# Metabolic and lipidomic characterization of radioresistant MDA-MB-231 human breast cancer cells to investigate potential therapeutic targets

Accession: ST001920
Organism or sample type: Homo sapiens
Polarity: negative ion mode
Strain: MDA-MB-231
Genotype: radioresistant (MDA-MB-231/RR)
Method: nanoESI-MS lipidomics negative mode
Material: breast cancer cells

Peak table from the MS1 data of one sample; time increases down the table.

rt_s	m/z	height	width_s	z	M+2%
96	861.6	3.2e3	5	-	-
96	1066.6	4.4e3	26	1	-
96	598.2	3.9e3	4	-	-
96	1039.8	3.8e3	9	-	-
96	718.7	7.4e3	1	-	-
96	593.5	7.1e3	2	-	-
96	579.2	4.5e3	13	-	-
96	578.8	5.5e3	5	-	-
96	581.4	4.0e3	10	-	-
96	1086.0	3.7e3	3	-	-
96	639.5	3.6e3	8	-	-
96	883.6	3.4e3	6	-	-
96	636.3	3.2e3	2	-	-
96	599.4	3.1e3	2	-	-
96	716.6	3.0e3	6	-	-
96	761.0	6.6e3	7	-	-
96	595.6	4.7e3	4	-	-
96	887.8	4.7e3	2	-	-
96	605.1	3.2e3	5	-	-
96	636.9	3.1e3	8	-	-
97	511.1	5.6e3	12	-	-
97	833.6	4.9e3	12	-	-
97	579.8	4.1e3	2	-	-
97	758.7	3.8e3	6	-	-
97	1085.6	3.0e3	3	-	-
97	1089.7	2.9e3	3	-	-
97	612.7	5.5e3	8	-	-
97	750.6	4.3e3	2	-	-
97	567.6	4.1e3	2	-	-
97	764.4	3.5e3	7	-	-
97	639.3	3.5e3	8	-	-
97	539.0	6.1e3	11	-	-
97	551.9	4.5e3	3	-	-
97	1044.7	3.9e3	4	-	-
97	774.4	3.6e3	4	-	-
97	844.4	3.5e3	10	-	-
97	1052.1	3.0e3	2	-	-
97	1030.1	2.9e3	8	-	-
97	612.2	6.9e3	6	-	-
97	580.1	5.4e3	5	-	-
97	748.7	4.7e3	2	-	-
97	606.1	4.7e3	6	-	-
97	831.7	4.4e3	11	-	-
97	591.8	4.3e3	5	-	-
97	775.5	3.8e3	3	-	-
97	1031.1	3.2e3	3	-	-
97	886.6	6.6e3	6	-	-
97	509.1	4.6e3	11	-	-
97	805.8	4.3e3	10	-	-
97	766.5	4.1e3	3	-	-
97	1030.7	3.8e3	2	-	-
97	1063.5	3.6e3	5	-	-
97	816.4	3.5e3	8	-	-
97	1060.1	3.2e3	9	-	-
97	1066.7	4.5e3	9	-	-
97	783.7	4.3e3	7	-	-
97	805.5	4.0e3	1	-	-
97	1086.3	3.5e3	15	-	-
97	1088.8	3.1e3	2	-	-
97	593.4	4.3e3	1	-	-
97	833.9	4.2e3	15	-	-
97	624.2	3.7e3	7	-	-
97	816.3	3.1e3	11	-	-
97	722.6	4.6e3	4	-	-
97	588.5	3.9e3	5	-	-
97	864.6	3.8e3	3	-	-
97	569.1	3.6e3	11	-	-
97	576.6	3.0e3	5	-	-
98	535.5	5.6e3	2	-	-
98	552.1	4.3e3	3	-	-
98	559.8	4.2e3	3	-	-
98	750.5	3.7e3	3	1	-
98	588.7	3.5e3	3	-	-
98	775.5	3.4e3	4	-	-
98	742.5	3.1e3	4	-	-
98	632.0	4.8e3	2	-	-
98	642.0	3.5e3	7	-	-
98	1060.7	3.2e3	4	-	-
98	1014.4	3.2e3	11	-	-
98	1060.3	2.9e3	4	-	-
98	568.1	6.2e3	8	-	-
98	590.3	5.0e3	3	-	-
98	806.2	4.6e3	6	-	-
98	1040.6	4.4e3	9	-	-
98	1062.0	4.1e3	2	-	-
98	791.4	3.9e3	3	1	-
98	599.6	3.8e3	6	-	-
98	605.5	3.4e3	8	-	-
98	555.3	3.0e3	3	-	-
98	1099.6	2.9e3	1	-	-
98	632.1	5.9e3	9	-	-
98	863.6	4.9e3	2	-	-
98	888.6	3.7e3	7	-	-
98	639.5	3.4e3	10	-	-
98	585.9	7.4e3	3	-	-
98	582.0	4.8e3	2	-	-
98	784.1	4.7e3	3	-	-
98	721.7	3.8e3	2	-	-
98	1013.5	3.6e3	2	1	-
98	1035.5	2.9e3	1	-	-
98	550.1	4.8e3	6	-	-
98	819.5	4.4e3	5	-	-
98	549.1	3.7e3	10	-	-
98	773.6	3.2e3	6	-	-
98	536.0	7.4e3	8	-	-
98	583.3	7.2e3	12	-	-
98	616.2	6.4e3	1	-	-
98	618.0	4.8e3	2	-	-
98	1038.7	3.9e3	9	-	-
98	834.3	3.9e3	6	-	-
98	598.4	3.6e3	3	-	-
98	507.3	3.2e3	1	-	-
98	638.0	2.9e3	10	-	-
98	568.4	6.3e3	0	1	-
98	484.3	3.2e3	7	-	-
98	1097.1	3.0e3	1	-	-
99	600.1	4.8e3	6	-	-
99	762.6	3.6e3	2	-	-
99	820.5	3.3e3	5	1	-
99	635.1	3.0e3	9	-	-
99	612.2	7.4e3	4	-	-
99	580.4	4.6e3	2	-	-
99	1058.2	4.3e3	1	-	-
99	630.6	4.2e3	8	-	-
99	804.8	4.1e3	2	-	-
99	634.4	4.0e3	22	-	-
99	722.3	3.7e3	3	-	-
99	551.0	3.6e3	10	-	-
99	1041.6	3.4e3	6	-	-
99	766.4	3.2e3	3	-	-
99	751.5	3.0e3	2	-	-
99	659.1	2.9e3	4	-	-
99	611.1	7.3e3	13	-	-
99	595.9	7.1e3	1	-	-
99	592.1	6.7e3	9	1	-
99	758.1	5.6e3	9	-	-
99	774.5	3.3e3	6	-	-
99	1054.5	3.0e3	5	1	-
99	835.2	2.9e3	3	-	-
99	818.4	7.3e3	11	-	-
99	885.3	6.9e3	1	-	-
99	748.5	6.8e3	2	-	-
99	509.1	3.7e3	1	-	-
99	631.7	3.3e3	2	-	-
99	764.5	3.1e3	9	-	-
99	605.0	3.0e3	2	-	-
99	1069.8	3.0e3	4	-	-
99	807.1	7.4e3	9	-	-
99	806.8	6.6e3	8	-	-
99	836.4	5.1e3	7	1	-
99	719.6	5.1e3	5	1	-
99	835.6	4.4e3	10	-	-
99	614.9	4.3e3	9	-	-
99	865.5	4.1e3	3	-	-
99	750.5	3.8e3	3	-	-
99	832.0	3.8e3	4	-	-
99	548.3	3.4e3	10	-	-
99	1065.5	4.3e3	3	-	-
99	884.6	3.7e3	1	-	-
99	510.1	3.5e3	2	-	-
99	1042.9	3.3e3	1	-	-
99	508.6	3.3e3	5	-	-
99	765.5	3.3e3	8	-	-
99	746.6	3.1e3	3	-	-
99	1084.7	2.9e3	5	-	-
99	643.0	2.9e3	4	-	-
99	606.7	6.5e3	4	-	-
99	583.4	5.9e3	2	-	-
99	577.3	4.2e3	6	-	-
99	775.8	3.1e3	1	-	-
99	1013.4	3.0e3	7	-	-
99	809.0	5.9e3	9	1	-
99	640.1	4.4e3	8	-	-
99	721.5	4.0e3	8	-	-
99	1070.6	3.6e3	4	1	-
99	792.5	3.2e3	4	-	-
99	636.1	3.2e3	6	-	-
99	1029.6	3.0e3	9	1	-
100	1040.7	4.3e3	3	-	-
100	776.4	3.6e3	6	-	-
100	599.1	3.6e3	5	-	-
100	817.4	2.9e3	3	-	-
100	607.9	7.2e3	5	-	-
100	606.4	5.7e3	5	-	-
100	607.6	5.2e3	3	-	-
100	576.3	4.1e3	3	-	-
100	832.2	4.1e3	14	-	-
100	626.2	4.0e3	11	-	-
100	540.1	3.9e3	9	-	-
100	775.5	3.2e3	3	-	-
100	511.4	3.1e3	3	-	-
100	536.1	6.6e3	4	-	-
100	808.4	6.4e3	1	-	-
100	595.7	5.5e3	4	-	-
100	1060.3	3.8e3	11	-	-
100	1043.5	3.0e3	5	-	-
100	807.2	7.5e3	9	-	-
100	590.2	5.8e3	4	-	-
100	721.5	3.7e3	4	-	-
100	553.2	2.9e3	6	-	-
100	567.1	6.3e3	8	-	-
100	762.4	4.1e3	7	1	-
100	533.4	3.3e3	18	-	-
100	759.2	5.3e3	3	-	-
100	819.4	4.5e3	8	-	-
100	551.2	4.4e3	5	-	-
100	863.5	4.4e3	3	1	-
100	1087.8	4.2e3	8	1	-
100	1068.9	4.1e3	5	-	-
100	1030.3	3.5e3	4	-	-
100	744.6	3.3e3	6	-	-
100	835.9	3.0e3	1	-	-
100	1090.5	2.9e3	2	-	-
100	550.1	5.5e3	12	-	-
100	784.9	5.4e3	6	-	-
100	806.3	4.3e3	3	-	-
100	626.2	4.0e3	4	-	-
100	1059.8	3.6e3	5	-	-
100	1063.8	3.4e3	5	-	-
100	624.1	3.2e3	5	-	-
100	593.7	6.2e3	1	-	-
100	812.3	3.1e3	4	-	-
100	861.6	2.9e3	5	-	-
101	761.4	6.8e3	10	-	-
101	588.0	5.5e3	5	-	-
101	835.6	5.0e3	7	-	-
101	538.6	4.3e3	6	-	-
101	1090.2	3.6e3	4	-	-
101	599.0	3.5e3	13	-	-
101	757.5	3.3e3	5	-	-
101	1032.8	3.0e3	4	-	-
101	587.2	7.4e3	1	-	-
101	576.0	5.6e3	3	-	-
101	887.6	5.4e3	3	-	-
101	559.4	5.2e3	1	-	-
101	580.0	5.2e3	8	-	-
101	597.6	5.0e3	22	-	-
101	639.9	4.3e3	2	-	-
101	1066.2	3.9e3	14	-	-
101	618.0	3.9e3	8	-	-
101	1058.8	3.6e3	9	-	-
101	759.5	6.8e3	6	-	-
101	1042.7	3.3e3	7	-	-
101	805.8	5.4e3	2	-	-
101	722.7	3.6e3	2	-	-
101	1088.4	3.5e3	7	-	-
101	641.1	3.4e3	8	-	-
101	1087.0	3.3e3	10	-	-
101	554.2	3.1e3	1	-	-
101	644.2	2.9e3	2	-	-
101	616.4	5.6e3	1	-	-
101	592.3	5.5e3	1	-	-
101	1062.6	3.8e3	10	-	-
101	1036.5	3.1e3	7	-	-
101	597.4	5.2e3	8	-	-
101	774.5	3.8e3	8	-	-
101	804.6	3.6e3	9	-	-
101	588.5	3.4e3	1	-	-
101	538.9	6.5e3	10	-	-
101	557.0	5.2e3	6	-	-
101	1067.5	4.0e3	1	-	-
101	831.4	3.8e3	9	-	-
101	533.0	3.4e3	5	-	-
101	631.7	3.3e3	1	-	-
101	744.7	3.0e3	6	-	-
102	749.6	4.0e3	5	-	-
102	655.0	3.0e3	8	-	-
102	606.2	5.3e3	3	-	-
102	552.1	4.5e3	4	-	-
102	722.5	3.9e3	3	-	-
102	1064.5	3.7e3	4	-	-
102	746.7	3.5e3	2	-	-
102	1069.3	3.2e3	2	1	-
102	806.0	3.0e3	1	-	-
102	576.0	5.2e3	5	-	-
102	832.0	4.1e3	16	-	-
102	750.6	3.8e3	6	1	-
102	590.2	5.3e3	1	-	-
102	617.3	4.6e3	3	-	-
102	630.7	4.4e3	24	-	-
102	618.2	3.6e3	4	-	-
102	764.6	3.0e3	2	-	-
102	589.7	4.4e3	7	-	-
102	775.5	4.2e3	4	-	-
102	719.6	4.7e3	4	-	-
102	888.5	4.6e3	7	-	-
102	805.4	4.1e3	6	-	-
102	508.8	3.5e3	3	-	-
102	766.4	3.4e3	4	-	-
102	540.1	4.1e3	7	-	-
102	539.8	4.0e3	2	-	-
102	591.2	3.6e3	8	-	-
102	721.5	3.3e3	6	-	-
102	861.8	3.2e3	1	1	-
103	591.9	5.5e3	3	-	-
103	783.8	4.9e3	8	-	-
103	600.7	3.3e3	3	-	-
103	596.3	7.0e3	5	-	-
103	886.6	6.4e3	3	1	-
103	535.9	6.3e3	9	-	-
103	568.4	5.2e3	2	-	-
103	633.2	4.8e3	9	-	-
103	605.9	3.8e3	3	-	-
103	636.0	3.0e3	11	-	-
103	578.2	7.5e3	9	-	-
103	575.5	4.0e3	3	-	-
103	804.4	3.4e3	8	-	-
103	581.5	3.2e3	3	-	-
103	865.5	3.1e3	2	-	-
103	747.5	7.2e3	4	-	-
103	592.4	4.7e3	1	-	-
103	630.2	4.6e3	8	1	-
103	552.1	4.4e3	5	-	-
103	607.4	4.0e3	1	-	-
103	792.5	3.8e3	8	-	-
103	556.5	3.8e3	1	-	-
103	1068.4	3.6e3	5	-	-
103	864.6	3.3e3	5	-	-
103	558.8	6.6e3	9	-	-
103	1033.4	3.0e3	1	-	-
103	804.9	2.9e3	2	-	-
103	790.3	6.5e3	7	-	-
103	509.1	5.2e3	9	-	-
103	810.3	4.0e3	2	-	-
103	805.4	3.7e3	3	-	-
103	589.4	3.1e3	3	-	-
103	816.4	3.1e3	5	-	-
103	582.8	7.1e3	1	-	-
103	568.2	6.6e3	6	-	-
103	818.5	6.3e3	5	1	-
103	559.6	4.4e3	6	-	-
103	1031.1	3.3e3	2	-	-
103	604.9	3.2e3	7	-	-
103	1041.0	3.2e3	3	-	-
103	816.7	2.9e3	2	-	-
103	617.1	5.4e3	9	-	-
103	626.0	4.1e3	6	-	-
103	626.3	3.9e3	4	-	-
103	790.9	3.6e3	3	1	-
103	551.0	3.5e3	8	-	-
103	605.0	3.5e3	6	-	-
104	748.5	6.4e3	7	1	-
104	560.6	5.9e3	4	-	-
104	593.6	5.1e3	1	-	-
104	1042.4	3.9e3	4	1	-
104	883.5	3.6e3	7	-	-
104	552.5	3.6e3	2	-	-
104	629.2	2.9e3	6	-	-
104	606.9	7.1e3	14	-	-
104	612.9	6.2e3	14	-	-
104	809.6	5.5e3	15	-	-
104	594.9	5.5e3	3	-	-
104	552.0	3.9e3	8	1	-
104	1085.5	3.0e3	2	-	-
104	1082.4	2.9e3	3	1	-
104	632.1	5.4e3	9	-	-
104	810.1	5.0e3	3	-	-
104	1067.3	4.7e3	3	-	-
104	632.4	4.4e3	4	-	-
104	1062.9	3.4e3	3	-	-
104	836.9	3.0e3	5	-	-
104	578.5	4.7e3	3	-	-
104	835.4	4.7e3	3	-	-
104	634.0	4.6e3	14	1	-
104	580.6	4.2e3	2	-	-
104	716.6	3.3e3	3	1	-
104	1041.4	3.2e3	6	-	-
104	1039.4	3.0e3	6	-	-
104	624.2	3.0e3	4	-	-
104	1013.6	2.9e3	4	-	-
104	613.4	4.9e3	7	-	-
104	1062.8	4.7e3	8	-	-
104	762.5	4.4e3	4	-	-
104	567.5	3.8e3	2	-	-
104	1065.8	3.7e3	3	-	-
104	628.0	3.1e3	5	-	-
104	606.8	6.8e3	15	-	-
104	537.7	5.3e3	5	-	-
104	640.1	4.0e3	4	-	-
104	659.1	3.2e3	6	-	-
104	654.7	2.9e3	16	-	-
104	613.0	6.1e3	9	-	-
104	762.2	5.4e3	7	-	-
104	598.3	4.5e3	7	-	-
104	1062.0	3.7e3	2	-	-
104	1059.5	3.1e3	3	-	-
104	782.0	3.0e3	1	-	-
104	611.6	5.5e3	3	-	-
104	567.2	4.8e3	4	-	-
104	614.5	4.4e3	5	-	-
104	775.5	4.4e3	3	-	-
104	832.6	4.2e3	5	-	-
104	863.8	4.0e3	1	-	-
104	580.9	4.0e3	1	-	-
105	540.1	3.9e3	5	-	-
105	1060.5	3.6e3	4	-	-
105	846.5	3.4e3	6	-	-
105	863.6	4.9e3	7	1	-
105	832.0	4.1e3	16	-	-
105	744.6	3.8e3	6	-	-
